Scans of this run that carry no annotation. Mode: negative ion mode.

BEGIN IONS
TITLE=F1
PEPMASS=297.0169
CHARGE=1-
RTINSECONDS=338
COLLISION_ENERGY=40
116.9947 22
164.9984 12
169.0097 13
173.0238 11
188.9986 22
192.9932 10
209.0297 11
212.9969 16
216.9915 32
228.9886 24
233.0068 11
236.9977 21
256.9877 31
257.0141 14
267.0706 11
276.9917 13
277.0197 21
297.0211 100
END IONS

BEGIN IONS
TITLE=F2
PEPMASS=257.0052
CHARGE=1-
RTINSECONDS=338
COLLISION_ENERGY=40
102.9989 86
104.9948 13
123.0053 25
125.0013 12
132.9896 12
140.9950 14
143.0116 28
152.9959 31
161.0037 10
168.9923 9
173.0024 25
188.9989 23
193.0116 15
209.0040 10
214.7862 13
216.9940 30
236.9975 27
257.0089 100
END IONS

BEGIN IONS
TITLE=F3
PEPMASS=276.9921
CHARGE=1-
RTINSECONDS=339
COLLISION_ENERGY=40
116.9959 9
128.9969 9
140.9967 15
144.9917 8
161.0036 9
164.9982 8
168.9922 11
188.9963 28
192.9890 100
196.9874 7
209.0035 14
212.9958 35
216.9912 30
228.9889 17
236.9993 21
256.9881 30
257.0141 11
276.9960 30
END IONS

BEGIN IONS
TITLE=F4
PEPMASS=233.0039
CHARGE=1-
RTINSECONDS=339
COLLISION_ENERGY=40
92.9955 5
116.9945 53
128.9949 9
144.9897 16
149.0010 7
164.9981 24
166.9918 37
169.0101 6
172.9869 22
173.0040 8
185.0041 14
192.9912 39
193.0103 7
203.0371 5
204.9893 31
212.9971 49
213.0167 9
233.0074 100
END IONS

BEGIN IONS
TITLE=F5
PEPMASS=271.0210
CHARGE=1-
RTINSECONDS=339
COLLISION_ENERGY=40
92.9943 36
116.9944 64
128.9956 34
147.0054 53
154.9915 40
166.9936 45
167.0131 43
182.9888 54
187.0003 68
202.9945 76
204.9889 99
211.0014 39
215.1850 67
223.0013 34
230.9857 85
239.0341 40
250.9927 60
256.0375 100
END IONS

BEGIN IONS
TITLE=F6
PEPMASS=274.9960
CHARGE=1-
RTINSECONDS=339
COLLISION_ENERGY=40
92.9946 42
120.9896 88
128.9970 17
140.9955 67
142.9918 21
161.0022 100
170.9887 23
178.9927 28
187.0005 15
190.9951 19
206.9895 29
211.0018 23
214.9961 14
231.0064 41
234.9845 22
235.0049 17
254.9913 35
274.9991 94
END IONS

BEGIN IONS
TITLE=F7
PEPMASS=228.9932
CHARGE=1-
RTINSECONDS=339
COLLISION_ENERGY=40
92.9946 18
94.9942 8
116.9946 12
132.9896 11
140.9948 31
142.9915 10
152.9960 27
160.9868 18
161.0034 34
168.9923 17
180.9930 33
181.0101 18
188.9967 53
189.0172 9
208.9867 17
209.0059 50
209.0242 10
228.9944 100
END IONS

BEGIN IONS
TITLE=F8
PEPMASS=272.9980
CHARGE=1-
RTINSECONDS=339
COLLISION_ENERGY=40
101.0233 14
116.9944 20
128.9947 34
149.0011 47
166.9917 20
169.0076 100
176.9961 12
185.0038 14
189.0139 44
192.9917 12
204.9897 23
208.9840 14
209.0213 14
212.9975 24
232.9870 41
233.0089 21
252.9936 23
253.0184 22
END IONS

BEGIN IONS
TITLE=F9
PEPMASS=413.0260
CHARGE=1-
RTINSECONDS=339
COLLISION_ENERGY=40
164.9967 21
178.9942 27
185.0035 48
200.9987 58
202.9942 22
205.0098 57
216.9907 24
221.0050 29
225.0165 54
228.9923 27
245.0235 32
249.0006 41
289.0149 31
293.0490 20
300.9783 42
329.0262 22
393.0113 26
413.0221 100
END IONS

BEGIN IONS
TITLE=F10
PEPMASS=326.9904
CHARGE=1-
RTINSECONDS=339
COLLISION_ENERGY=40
102.9489 13
121.0285 17
175.0413 14
190.9950 14
216.0321 34
218.9869 17
238.9976 14
251.0751 13
261.0568 16
266.9930 17
267.0701 13
269.0865 15
279.0665 59
283.1026 12
294.0904 27
297.0776 100
309.1134 50
312.1005 64
END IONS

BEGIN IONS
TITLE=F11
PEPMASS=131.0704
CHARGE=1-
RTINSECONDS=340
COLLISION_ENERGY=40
50.9663 77
51.3289 80
56.5040 72
62.3732 82
62.3762 96
76.9594 100
99.7449 91
106.0233 90
END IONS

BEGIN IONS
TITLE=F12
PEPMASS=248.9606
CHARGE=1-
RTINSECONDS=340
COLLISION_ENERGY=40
112.9845 100
116.9947 15
132.9900 8
140.9949 8
154.9935 6
161.0032 7
164.9980 8
180.9922 9
181.0479 8
181.0863 6
182.9870 9
188.9966 14
200.9967 9
208.9844 6
209.0047 12
221.0063 6
228.9890 22
229.0152 9
END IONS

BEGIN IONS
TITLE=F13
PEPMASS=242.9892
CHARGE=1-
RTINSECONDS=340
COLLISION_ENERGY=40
116.9946 13
118.9652 11
128.9956 86
130.9916 17
146.9603 55
146.9870 11
152.9961 13
154.9942 12
156.9897 10
166.9922 18
174.9553 75
182.9891 14
183.0076 9
194.9873 40
202.9958 27
222.9841 38
223.0030 20
242.9910 100
END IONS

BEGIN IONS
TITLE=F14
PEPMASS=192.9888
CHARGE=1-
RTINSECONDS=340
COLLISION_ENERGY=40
104.9947 2
116.9946 3
117.0334 3
132.9897 4
134.0362 70
137.0234 5
139.0388 1
144.9896 6
149.0598 10
149.0961 9
152.9955 6
153.0144 2
164.9961 2
172.9848 6
173.0023 6
173.0211 2
178.0263 25
192.9890 100
END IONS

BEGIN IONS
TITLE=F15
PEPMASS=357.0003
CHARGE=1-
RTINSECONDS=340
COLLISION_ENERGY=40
121.0297 25
133.0302 25
134.0362 67
135.0442 100
149.0251 26
150.0333 30
178.0281 22
179.0341 42
188.9988 21
204.9926 28
215.1302 39
232.9874 37
268.9886 27
295.1028 23
298.0891 25
313.1086 57
316.9933 21
336.9970 22
END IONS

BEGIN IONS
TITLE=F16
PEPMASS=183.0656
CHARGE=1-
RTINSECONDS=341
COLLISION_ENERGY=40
68.9945 5
112.9844 9
116.9946 38
119.0100 1
124.0156 1
132.9899 1
135.0045 1
139.0494 1
139.0754 100
142.9937 1
154.9917 7
163.0000 4
163.0173 1
168.0059 1
183.0655 87
END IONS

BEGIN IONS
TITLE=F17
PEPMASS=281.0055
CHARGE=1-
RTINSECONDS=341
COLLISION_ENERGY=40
116.9947 56
128.9951 52
144.9900 44
152.9952 41
166.9917 50
176.9982 61
192.9926 39
194.9870 45
197.0049 70
204.9902 41
212.9973 44
213.1135 40
215.7671 50
221.0073 38
232.9867 69
240.9936 100
260.9806 54
261.0041 66
END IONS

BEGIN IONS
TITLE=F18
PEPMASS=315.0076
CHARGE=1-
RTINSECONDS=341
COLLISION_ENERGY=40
116.9949 11
166.9927 9
171.0053 21
178.9927 15
182.9876 10
190.9933 9
191.0130 22
206.9877 25
211.0195 14
213.0146 9
216.0299 20
226.9929 13
234.9806 24
254.9860 22
266.9842 11
274.9938 17
295.0043 19
315.0087 100
END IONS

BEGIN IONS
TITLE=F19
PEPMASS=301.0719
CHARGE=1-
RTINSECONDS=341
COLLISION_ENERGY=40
116.9947 7
128.9948 11
156.9898 9
176.9963 19
194.9872 7
197.0027 22
217.0117 10
232.9869 7
239.0354 6
243.0300 10
257.0466 9
260.9816 6
269.0453 14
280.9878 7
282.9951 10
285.0406 28
286.0485 43
301.0755 100
END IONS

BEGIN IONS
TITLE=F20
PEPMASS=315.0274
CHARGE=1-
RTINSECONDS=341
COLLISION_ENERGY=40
116.9945 41
140.9955 29
143.0112 29
166.9933 37
171.0060 75
178.9931 62
182.9881 28
190.9935 33
191.0129 85
206.9879 95
211.0183 59
226.9934 60
228.9909 33
234.9812 100
254.9864 76
266.9852 39
274.9941 74
295.0063 66
END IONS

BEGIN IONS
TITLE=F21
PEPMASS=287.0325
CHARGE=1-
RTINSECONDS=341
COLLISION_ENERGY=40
92.9946 11
116.9947 54
133.0286 40
154.9919 30
163.0187 12
178.9946 18
182.9870 80
190.9924 15
199.0000 12
200.0085 100
202.9933 53
206.9893 16
215.0322 69
218.9893 18
222.9995 18
226.9934 21
247.0043 14
266.9915 32
END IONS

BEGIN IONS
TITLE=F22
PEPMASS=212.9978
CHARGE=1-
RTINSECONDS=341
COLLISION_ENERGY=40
59.0127 10
94.9938 4
116.9947 15
125.0027 5
128.9949 7
142.9934 5
144.9898 24
149.0013 4
151.1141 4
152.9951 11
164.9960 29
168.9886 31
172.9867 18
173.0038 19
185.0044 4
192.9927 64
193.0106 22
213.0000 100
END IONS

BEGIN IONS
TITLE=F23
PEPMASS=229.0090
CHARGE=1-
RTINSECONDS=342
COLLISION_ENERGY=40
65.0022 9
92.9946 20
116.9947 15
132.9898 13
140.9948 37
142.9914 12
152.9960 31
160.9868 19
161.0035 45
168.9924 19
180.9929 40
181.0103 25
188.9967 76
189.0169 10
208.9866 18
209.0059 66
209.0227 9
229.0129 100
END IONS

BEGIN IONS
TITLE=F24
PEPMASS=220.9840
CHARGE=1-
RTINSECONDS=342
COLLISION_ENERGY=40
104.9945 16
116.9946 5
118.9939 7
137.0009 4
152.9949 7
154.9916 72
161.0037 3
162.0313 8
170.9868 9
173.0034 6
180.9926 13
181.0110 5
192.9892 12
200.9971 14
201.0175 3
206.0211 5
216.0747 5
220.9863 100
END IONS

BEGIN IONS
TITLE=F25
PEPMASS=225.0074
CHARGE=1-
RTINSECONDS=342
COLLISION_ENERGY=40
59.0126 5
74.9896 6
92.9946 8
128.9947 6
140.9959 4
150.9877 4
154.9921 4
156.9914 9
157.0860 5
176.9963 12
181.1227 4
184.9866 6
185.0048 5
204.9896 54
207.1019 4
208.9758 72
214.8343 5
225.0086 100
END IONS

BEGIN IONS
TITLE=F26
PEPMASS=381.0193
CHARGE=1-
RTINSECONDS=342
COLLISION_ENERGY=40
140.9962 40
152.9970 46
168.9920 40
173.0016 93
188.9969 70
190.9943 32
193.0077 100
209.0047 58
213.0155 72
216.9906 84
228.9920 36
233.0232 39
236.9966 75
252.9941 41
256.9851 39
257.0088 77
300.9980 44
361.0151 50
END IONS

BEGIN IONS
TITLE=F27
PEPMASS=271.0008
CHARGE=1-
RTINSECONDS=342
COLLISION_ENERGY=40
92.9946 42
116.9945 60
128.9957 32
147.0054 35
154.9934 43
166.9937 57
182.9890 45
187.0004 87
202.9927 85
204.9891 95
207.0268 35
211.0007 34
223.0014 34
230.9903 87
231.0127 35
250.9932 100
256.0381 57
271.0040 89
END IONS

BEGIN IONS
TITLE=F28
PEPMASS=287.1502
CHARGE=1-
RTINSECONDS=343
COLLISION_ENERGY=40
59.0125 43
116.9944 39
133.0281 18
154.9914 18
178.9923 18
182.9867 50
200.0083 52
202.9929 32
206.9899 10
215.0320 34
217.0492 12
218.9895 12
222.9998 16
223.0392 21
226.9932 15
227.1281 34
266.9918 17
287.1499 100
END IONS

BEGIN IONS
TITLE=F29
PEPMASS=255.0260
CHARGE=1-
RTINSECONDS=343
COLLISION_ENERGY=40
92.9946 24
116.9945 20
128.9948 32
140.9947 27
142.9915 24
151.0166 43
166.9944 60
170.9889 48
178.9921 31
187.0019 27
190.9936 18
194.9896 72
195.0086 23
206.9896 31
214.9930 100
215.0150 26
217.9203 23
235.0019 58
END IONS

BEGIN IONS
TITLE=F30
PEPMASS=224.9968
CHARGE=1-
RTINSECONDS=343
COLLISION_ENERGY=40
59.0127 3
74.9896 7
92.9946 6
128.9948 5
140.9955 3
150.9880 5
154.9918 4
156.9915 8
164.9965 3
176.9963 12
181.1226 3
184.9868 6
185.0044 4
204.9895 60
207.1022 4
208.9541 3
208.9758 100
215.0426 4
END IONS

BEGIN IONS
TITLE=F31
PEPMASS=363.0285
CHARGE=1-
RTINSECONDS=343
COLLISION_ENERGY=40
59.0130 46
155.0126 56
158.9790 39
171.0076 60
175.0191 59
178.9953 63
190.9940 67
194.9888 45
199.0017 73
214.9954 53
218.9875 88
219.0098 83
238.9961 100
239.0166 56
259.0018 47
300.9935 90
302.9934 50
322.9967 49
END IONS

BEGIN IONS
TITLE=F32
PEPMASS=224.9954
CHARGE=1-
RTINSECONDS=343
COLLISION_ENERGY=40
59.0127 3
74.9896 6
92.9953 5
128.9949 5
140.9955 2
150.9880 5
154.9937 4
156.9896 6
157.0866 3
164.9981 3
176.9963 9
181.1229 3
184.9868 5
185.0047 3
204.9894 53
207.1022 4
208.9544 3
208.9759 100
END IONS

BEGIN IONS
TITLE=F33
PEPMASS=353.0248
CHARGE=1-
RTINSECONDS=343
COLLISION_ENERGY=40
140.9968 31
152.9979 27
161.0033 28
188.9958 45
200.0088 77
204.9922 30
209.0023 40
213.9128 46
213.9388 88
215.0321 79
229.0126 33
249.0193 30
283.0254 27
285.0368 39
300.9789 31
323.0544 41
338.0803 41
353.0249 100
END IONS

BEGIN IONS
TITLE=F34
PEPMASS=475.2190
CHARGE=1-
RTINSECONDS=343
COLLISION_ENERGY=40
59.0129 23
173.0034 18
178.9945 14
202.9956 20
238.9965 15
242.9898 14
265.0552 14
266.0622 37
275.2838 13
281.0838 16
300.9936 48
304.0749 24
313.0738 18
348.0652 33
363.0863 100
391.0090 13
407.0818 45
435.0026 15
END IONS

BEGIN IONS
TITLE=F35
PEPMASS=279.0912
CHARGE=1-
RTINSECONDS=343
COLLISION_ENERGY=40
96.9589 97
116.9946 7
130.9917 7
166.9923 7
182.9886 7
190.9924 21
192.9894 10
194.9887 7
199.0007 7
199.1334 16
211.0011 9
214.8839 8
214.9103 7
218.9870 23
230.9896 8
238.9942 29
259.0034 19
279.0907 100
END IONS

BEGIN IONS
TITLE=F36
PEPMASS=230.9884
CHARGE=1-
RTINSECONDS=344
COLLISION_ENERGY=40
116.9946 35
140.9949 6
142.9926 6
144.9899 5
147.0052 5
154.9919 9
163.0017 7
166.9918 14
171.0078 7
182.9873 39
183.0073 7
190.9926 28
202.9955 7
210.9840 30
211.0019 24
211.0206 5
215.1304 9
230.9910 100
END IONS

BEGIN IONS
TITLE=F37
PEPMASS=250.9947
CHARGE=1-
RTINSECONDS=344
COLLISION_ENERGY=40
96.9589 25
116.9947 37
139.0755 28
147.0056 12
154.9919 10
166.9943 8
167.0139 8
182.9892 40
183.0074 10
183.0655 59
187.0011 11
190.9947 23
202.9926 30
210.9840 29
211.0022 25
230.9909 50
231.0101 24
250.9979 100
END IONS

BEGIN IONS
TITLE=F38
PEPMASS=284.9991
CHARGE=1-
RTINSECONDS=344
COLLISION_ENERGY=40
116.9946 26
128.9951 27
132.9894 26
140.9968 28
146.9866 26
154.9916 57
161.0036 27
176.9984 26
178.9919 74
180.9924 27
181.0100 34
204.9912 23
215.9863 35
216.9891 100
220.9867 48
224.9974 39
244.9877 97
264.9953 86
END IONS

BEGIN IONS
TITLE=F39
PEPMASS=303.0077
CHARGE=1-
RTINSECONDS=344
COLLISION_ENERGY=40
92.9946 22
128.9968 22
142.9920 20
166.9940 23
170.9890 32
178.9943 55
179.0140 24
185.1172 22
194.9897 24
199.0012 42
214.9960 30
216.9888 40
219.0080 20
242.9915 34
262.9933 30
268.9435 21
282.9860 35
284.9741 100
END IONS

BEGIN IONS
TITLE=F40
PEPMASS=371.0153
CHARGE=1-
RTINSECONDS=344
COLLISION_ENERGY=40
59.0127 71
121.0283 100
123.0454 37
128.9974 42
140.9963 40
152.9978 48
177.0200 41
178.9930 71
191.0364 41
206.9900 58
216.9923 41
226.9930 89
247.0019 67
247.0276 50
249.0650 42
287.0155 44
327.0909 49
343.0876 55
END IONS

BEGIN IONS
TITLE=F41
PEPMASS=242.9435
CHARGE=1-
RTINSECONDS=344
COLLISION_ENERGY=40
116.9947 27
118.9652 16
128.9957 82
130.9916 21
146.9603 75
152.9959 13
154.9942 15
166.9924 25
174.9554 100
182.9896 23
194.9874 43
202.9959 35
207.1024 13
213.7551 12
222.9846 42
223.0029 24
225.0076 14
225.1130 29
END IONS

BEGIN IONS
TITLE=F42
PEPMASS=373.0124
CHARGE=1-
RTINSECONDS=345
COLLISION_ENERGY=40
137.0980 15
147.0444 26
149.0962 29
159.0462 12
160.0541 11
175.0783 13
200.9995 16
221.0056 11
228.9937 18
245.1794 18
248.9963 20
264.9936 11
283.1019 11
284.1056 25
305.1049 18
329.1396 100
353.0011 13
373.0172 66
END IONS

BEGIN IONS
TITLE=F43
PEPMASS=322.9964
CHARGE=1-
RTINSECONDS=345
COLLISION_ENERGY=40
96.9599 9
128.9945 14
149.0980 8
178.9920 100
192.9888 12
198.9986 90
214.8495 30
214.9937 15
216.9896 15
219.0055 63
235.0028 9
239.0143 21
242.9872 17
254.9912 10
262.9948 21
282.9868 10
283.0081 17
303.0134 17
END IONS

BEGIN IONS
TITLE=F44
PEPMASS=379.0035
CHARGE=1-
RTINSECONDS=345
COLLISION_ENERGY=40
140.9964 14
146.9601 47
174.9555 100
178.9925 25
190.9938 13
195.0082 11
206.9899 17
211.0012 12
214.9935 10
215.0158 16
226.9938 19
231.0083 13
242.9440 22
254.9915 16
274.9987 16
290.9918 13
300.9792 14
359.0022 13
END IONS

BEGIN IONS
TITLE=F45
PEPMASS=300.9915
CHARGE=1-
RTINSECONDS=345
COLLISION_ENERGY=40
96.9589 31
116.9945 16
128.9948 21
156.9900 15
166.9917 16
176.9962 37
194.9870 19
197.0026 51
217.0121 24
232.9870 22
243.0296 22
257.0454 20
260.9828 18
269.0454 33
280.9889 21
282.9951 28
285.0403 62
286.0482 100
END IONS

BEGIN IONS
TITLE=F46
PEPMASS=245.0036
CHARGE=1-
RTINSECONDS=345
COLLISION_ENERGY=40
68.9945 6
128.9948 7
156.9915 6
161.0011 2
176.9962 9
178.9918 10
180.9633 3
180.9886 100
184.9867 4
185.0042 3
197.0048 3
204.9898 27
205.0100 4
216.1987 3
216.9892 10
224.9963 16
225.0184 4
245.0069 21
END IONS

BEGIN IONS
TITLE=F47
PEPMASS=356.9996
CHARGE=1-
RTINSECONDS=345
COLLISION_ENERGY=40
116.9957 18
128.9970 22
133.0283 24
134.0363 28
135.0442 100
177.0203 25
178.0286 21
179.0342 40
179.0727 18
204.9895 25
216.1095 53
232.9818 29
240.9923 18
252.9933 16
268.9882 23
273.0008 16
316.9930 18
337.0092 24
END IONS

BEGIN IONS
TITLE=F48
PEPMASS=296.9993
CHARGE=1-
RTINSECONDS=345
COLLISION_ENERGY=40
116.9947 36
140.9946 33
188.9984 47
190.9922 36
212.9958 27
215.1507 52
216.9911 59
228.9921 75
229.0131 35
236.9974 51
239.1290 38
248.9969 30
256.9875 100
257.0149 35
267.0660 36
276.9946 88
282.0573 62
296.9983 95
END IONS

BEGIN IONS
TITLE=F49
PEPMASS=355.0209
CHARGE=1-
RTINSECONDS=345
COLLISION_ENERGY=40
92.9955 22
154.9940 22
183.0081 22
190.9921 72
200.0113 31
204.9886 42
210.9993 65
214.2437 100
215.0348 28
218.9895 28
231.0066 54
270.9857 22
274.9979 22
287.0583 30
300.9940 33
311.0977 23
314.9939 27
335.0031 27
END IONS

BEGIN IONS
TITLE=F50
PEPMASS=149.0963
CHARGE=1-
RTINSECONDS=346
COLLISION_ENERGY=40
51.3838 66
62.3631 100
63.7886 61
66.2944 61
130.9860 66
139.7392 77
142.4295 76
149.0976 96
END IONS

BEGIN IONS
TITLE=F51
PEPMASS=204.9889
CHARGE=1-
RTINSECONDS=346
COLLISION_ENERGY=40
68.9945 8
92.9946 2
99.0040 2
116.9945 11
118.9929 1
128.9947 3
135.0071 1
137.0012 5
144.9896 6
154.9917 7
156.9918 5
157.0097 2
164.9962 19
176.9984 3
184.9863 3
185.0049 12
185.0235 2
204.9892 100
END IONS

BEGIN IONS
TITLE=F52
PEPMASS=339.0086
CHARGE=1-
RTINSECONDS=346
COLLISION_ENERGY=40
92.9946 41
96.9589 74
116.9945 33
128.9954 52
140.9955 34
152.9960 33
161.0023 37
166.9942 69
186.9981 47
194.9871 65
202.9931 44
204.9894 38
214.9935 86
234.9997 44
250.9930 37
278.9935 42
298.9940 36
339.0070 100
END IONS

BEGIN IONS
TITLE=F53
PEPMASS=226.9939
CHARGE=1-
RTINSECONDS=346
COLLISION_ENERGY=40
92.9945 23
116.9946 29
128.9947 23
130.9826 16
140.9947 56
142.9915 75
158.9793 19
159.0055 24
162.9981 33
166.9924 52
178.9920 100
186.9993 66
199.0011 18
206.9892 99
207.0083 50
210.9728 55
215.2459 22
226.9960 83
END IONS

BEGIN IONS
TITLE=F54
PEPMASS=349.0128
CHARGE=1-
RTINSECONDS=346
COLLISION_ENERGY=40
59.0126 55
128.9955 53
156.9898 54
161.0012 56
176.9963 72
178.9926 73
181.0099 51
197.0032 52
204.9905 75
216.9916 74
224.9960 100
240.9930 55
245.0059 68
265.0144 39
268.9882 41
285.0194 51
301.0043 48
328.9985 39
END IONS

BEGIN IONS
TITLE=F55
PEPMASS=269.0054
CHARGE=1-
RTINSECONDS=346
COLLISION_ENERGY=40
116.9946 89
132.9899 33
152.9975 29
154.9917 61
164.9961 56
180.9922 31
182.9868 95
185.0029 44
188.9987 40
200.9968 50
205.0079 29
209.0041 39
220.9865 40
228.9888 100
229.0147 31
240.9891 33
248.9801 44
249.0025 94
END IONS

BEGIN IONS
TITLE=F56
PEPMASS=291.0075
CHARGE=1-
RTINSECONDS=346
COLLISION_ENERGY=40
116.9946 25
130.9915 8
166.9918 69
182.9893 8
186.9983 100
202.9927 20
204.9892 14
207.0049 55
208.0372 8
210.9842 7
215.0193 15
223.0014 13
223.0224 6
223.0606 12
227.0127 19
230.9910 18
250.9946 29
271.0057 22
END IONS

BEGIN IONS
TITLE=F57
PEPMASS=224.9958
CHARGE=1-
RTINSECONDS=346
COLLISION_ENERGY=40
68.9945 4
74.9895 8
92.9953 6
111.0049 4
128.9947 6
130.9915 4
150.9879 6
154.9921 4
156.9897 9
164.9979 5
176.9962 13
184.9868 5
185.0043 5
197.0046 3
204.9894 68
207.1019 4
208.9448 3
208.9759 100
END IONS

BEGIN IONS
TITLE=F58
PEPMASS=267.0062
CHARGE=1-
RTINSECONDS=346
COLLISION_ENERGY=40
68.9944 17
96.9590 36
116.9946 23
128.9952 27
136.9848 37
140.9949 43
146.9870 20
151.0000 18
178.9922 100
182.9893 18
190.9930 18
199.0015 43
206.9872 93
207.0081 18
218.9898 24
226.9940 93
238.9940 21
247.0023 78
END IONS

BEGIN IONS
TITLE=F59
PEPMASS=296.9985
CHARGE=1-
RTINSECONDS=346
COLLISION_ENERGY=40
140.9947 26
149.0961 25
188.9982 46
190.9941 25
209.0042 28
216.9904 44
228.9918 76
229.0121 26
236.9970 47
248.9969 33
256.9876 90
257.0155 25
263.0712 24
264.0786 50
276.9941 65
279.1032 25
282.0567 39
296.9990 100
END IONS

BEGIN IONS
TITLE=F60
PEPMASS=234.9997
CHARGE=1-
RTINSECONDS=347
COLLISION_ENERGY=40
68.9944 8
92.9948 10
116.9946 21
128.9948 39
136.9846 6
140.9948 7
147.0049 6
151.0186 5
166.9920 68
175.0004 8
178.9920 6
187.0009 15
194.9874 79
195.0077 16
206.9876 20
214.9933 100
215.0127 16
235.0028 84
END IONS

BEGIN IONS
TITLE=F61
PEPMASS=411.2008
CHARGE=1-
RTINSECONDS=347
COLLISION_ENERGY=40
59.0128 18
116.9958 20
171.1039 35
190.9952 26
193.0839 93
202.9939 20
216.9923 19
218.9864 45
223.0010 24
238.9964 36
266.9901 20
271.1320 46
286.9986 22
307.0034 21
343.2133 100
365.1943 48
391.0067 26
411.2047 49
END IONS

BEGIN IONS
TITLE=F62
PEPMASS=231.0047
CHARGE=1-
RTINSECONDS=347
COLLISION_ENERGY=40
92.9946 8
116.9947 71
140.9947 20
142.9918 19
144.9894 11
147.0054 11
154.9934 13
162.9986 25
164.9959 8
166.9937 9
170.9888 14
171.0073 9
171.1017 16
182.9870 100
190.9925 73
202.9935 21
210.9834 42
211.0013 53
END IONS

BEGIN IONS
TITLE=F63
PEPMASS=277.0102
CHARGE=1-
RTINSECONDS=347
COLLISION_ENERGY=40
116.9945 3
128.9958 4
140.9949 6
161.0031 3
162.9980 8
168.9919 3
183.0041 4
188.9970 8
190.9923 3
192.9608 3
192.9889 100
209.0054 6
212.9956 15
216.9903 13
228.9886 10
236.9984 9
256.9876 13
257.0132 5
END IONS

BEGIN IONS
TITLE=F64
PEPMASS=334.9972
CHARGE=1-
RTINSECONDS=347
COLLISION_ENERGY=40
92.9946 45
111.0064 35
116.9947 65
166.9943 36
171.0072 36
178.9935 42
182.9891 76
186.9994 48
190.9945 80
202.9958 52
211.0011 71
214.9239 100
230.9899 35
231.0097 57
266.9918 48
274.9936 43
294.9883 45
314.9939 60
END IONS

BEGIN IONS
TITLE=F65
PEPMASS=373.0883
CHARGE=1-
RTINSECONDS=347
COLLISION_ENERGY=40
112.9855 4
137.0975 5
147.0462 4
149.0963 100
178.9946 4
200.9991 4
216.9932 4
228.9893 16
237.1129 21
245.1789 5
248.9966 11
264.9938 4
269.0043 7
300.9778 4
305.1007 47
329.1404 13
329.2749 4
353.0010 5
END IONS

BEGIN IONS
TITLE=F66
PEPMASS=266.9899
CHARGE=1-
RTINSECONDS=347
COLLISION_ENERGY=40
96.9590 18
116.9947 21
128.9953 21
136.9846 27
140.9948 38
151.0005 20
154.9938 15
178.9923 94
182.9893 18
190.9920 17
199.0017 39
206.9899 72
207.0085 16
218.9900 26
226.9936 81
238.9937 21
247.0026 70
266.9916 100
END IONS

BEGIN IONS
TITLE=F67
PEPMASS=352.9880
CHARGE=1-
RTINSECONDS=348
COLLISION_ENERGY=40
128.9972 52
140.9968 53
152.9953 57
154.9938 55
155.0136 48
161.0036 66
188.9964 100
204.9925 56
209.0028 89
215.1811 69
224.9998 53
228.9914 79
229.0122 68
248.9993 54
264.9943 59
292.9900 50
312.9898 59
338.0804 82
END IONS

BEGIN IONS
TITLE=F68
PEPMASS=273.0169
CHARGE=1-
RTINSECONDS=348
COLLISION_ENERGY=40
92.9946 25
116.9947 41
128.9947 27
149.0012 34
164.9976 24
166.9921 48
169.0074 90
185.0039 33
189.0163 29
204.9917 46
205.0106 23
212.9997 43
216.9887 22
232.9869 100
233.0068 48
252.9938 64
253.0199 31
258.0535 22
END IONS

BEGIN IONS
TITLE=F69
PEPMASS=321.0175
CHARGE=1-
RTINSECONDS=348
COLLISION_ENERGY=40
92.9945 32
102.9991 29
128.9951 39
166.9937 25
169.0096 34
176.9963 37
197.0029 46
216.9915 50
217.0115 26
232.9868 24
236.9986 26
252.9930 37
253.1112 40
254.9863 27
261.0042 24
280.9894 43
300.9917 32
321.0213 100
END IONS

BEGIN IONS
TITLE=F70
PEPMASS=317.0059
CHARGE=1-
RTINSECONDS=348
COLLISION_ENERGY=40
112.9845 100
116.9946 7
140.9951 6
144.9901 4
152.9959 4
164.9960 8
169.0098 5
173.0036 7
180.9743 11
192.9928 6
193.0106 5
212.9998 7
213.0171 4
228.9891 11
232.9861 5
256.9881 11
276.9897 9
296.9991 9
END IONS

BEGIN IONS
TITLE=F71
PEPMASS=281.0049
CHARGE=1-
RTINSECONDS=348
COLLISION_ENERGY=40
116.9947 37
128.9950 47
154.9922 27
166.9916 41
176.9981 35
192.9899 39
194.9870 43
197.0030 38
200.9972 36
204.9914 39
212.9969 40
216.9912 25
220.9824 33
221.0056 31
232.9870 52
240.9935 100
260.9801 30
261.0032 64
END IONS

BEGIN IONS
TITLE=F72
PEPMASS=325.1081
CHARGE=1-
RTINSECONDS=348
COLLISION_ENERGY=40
92.9946 10
96.9591 20
128.9957 16
154.9917 10
170.9885 11
190.9926 15
192.9914 12
216.9931 13
220.9863 13
228.9895 11
256.9875 14
264.9951 14
267.0661 24
284.9835 14
295.0612 94
304.9908 17
310.0848 48
325.1130 100
END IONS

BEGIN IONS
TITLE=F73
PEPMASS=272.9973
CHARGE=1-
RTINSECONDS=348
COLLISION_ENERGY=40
116.9945 35
128.9948 27
140.9950 19
142.9916 19
149.0013 33
164.9974 17
166.9919 45
169.0072 72
185.0036 28
189.0163 36
204.9922 49
205.0107 19
212.9973 37
232.9868 100
233.0067 48
252.9937 68
253.0195 37
272.9946 64
END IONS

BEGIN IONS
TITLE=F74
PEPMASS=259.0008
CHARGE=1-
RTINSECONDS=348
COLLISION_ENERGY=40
92.9947 21
102.9475 21
146.9375 25
154.9917 98
170.9891 25
174.9982 99
178.9925 32
190.9947 76
192.9892 49
195.0074 39
199.0028 39
211.0008 26
214.9994 35
218.9900 75
219.0090 25
238.9928 96
239.0233 22
259.0005 100
END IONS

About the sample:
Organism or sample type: Triticum aestivum
Acquired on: Thermo Q Exactive HF-X Orbitrap
Run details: extract: 80% methanol; strain: Zhengmai 7698; method: negative polarity, C18; material: grain; sample source: wheat grains; cultivar: ZM7698
Project: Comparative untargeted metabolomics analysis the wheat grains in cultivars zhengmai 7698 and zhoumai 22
